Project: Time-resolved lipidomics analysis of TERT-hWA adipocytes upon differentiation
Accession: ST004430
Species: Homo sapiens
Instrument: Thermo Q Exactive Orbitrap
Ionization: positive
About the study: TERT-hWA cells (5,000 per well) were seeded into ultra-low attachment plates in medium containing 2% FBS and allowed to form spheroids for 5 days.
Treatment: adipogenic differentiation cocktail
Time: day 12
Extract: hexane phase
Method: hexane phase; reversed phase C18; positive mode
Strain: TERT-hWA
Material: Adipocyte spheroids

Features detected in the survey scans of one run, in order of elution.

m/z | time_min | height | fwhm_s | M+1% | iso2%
317.305 | 31.48 | 6.4e4 | 582 | - | -
343.173 | 31.48 | 4.9e4 | 56 | - | -
298.246 | 31.48 | 4.7e4 | 77 | - | -
538.801 | 31.52 | 7.1e4 | 215 | - | -
402.825 | 31.56 | 9.3e4 | 635 | - | -
394.301 | 31.56 | 8.0e4 | 242 | - | -
257.175 | 31.56 | 4.8e4 | 69 | - | -
553.199 | 31.56 | 4.1e4 | 13 | - | -
466.876 | 31.61 | 1.6e5 | 456 | - | -
274.882 | 31.61 | 1.2e5 | 654 | - | -
339.142 | 31.65 | 5.9e4 | 170 | - | -
585.477 | 31.65 | 4.2e4 | 24 | - | -
546.832 | 31.70 | 1.9e5 | 201 | - | -
299.147 | 31.70 | 1.4e5 | 600 | - | -
332.999 | 31.70 | 9.0e4 | 408 | - | -
325.199 | 31.70 | 5.8e4 | 281 | - | -
377.269 | 31.70 | 5.8e4 | 34 | - | -
606.788 | 31.70 | 5.3e4 | 69 | - | -
311.184 | 31.70 | 4.5e4 | 58 | - | -
286.908 | 31.74 | 1.0e5 | 231 | - | -
686.440 | 31.74 | 9.4e4 | 244 | - | -
255.121 | 31.74 | 6.5e4 | 358 | - | -
286.202 | 31.74 | 5.3e4 | 48 | - | -
291.194 | 31.74 | 5.0e4 | 56 | - | -
312.239 | 31.74 | 4.5e4 | 37 | - | -
344.866 | 31.79 | 1.5e5 | 654 | - | -
285.298 | 31.79 | 7.3e4 | 481 | - | -
325.292 | 31.79 | 4.2e4 | 24 | - | -
412.854 | 31.83 | 1.9e5 | 268 | - | -
308.941 | 31.83 | 8.9e4 | 350 | - | -
429.262 | 31.83 | 7.1e4 | 579 | - | -
352.234 | 31.83 | 5.8e4 | 329 | - | -
468.873 | 31.83 | 5.7e4 | 159 | - | -
291.872 | 31.83 | 5.6e4 | 45 | - | -
353.267 | 31.83 | 4.5e4 | 19 | - | -
283.152 | 31.87 | 1.0e5 | 603 | - | -
641.838 | 31.87 | 8.6e4 | 199 | - | -
470.813 | 31.87 | 8.4e4 | 587 | - | -
462.147 | 31.87 | 5.9e4 | 69 | - | -
818.781 | 31.87 | 5.6e4 | 88 | - | -
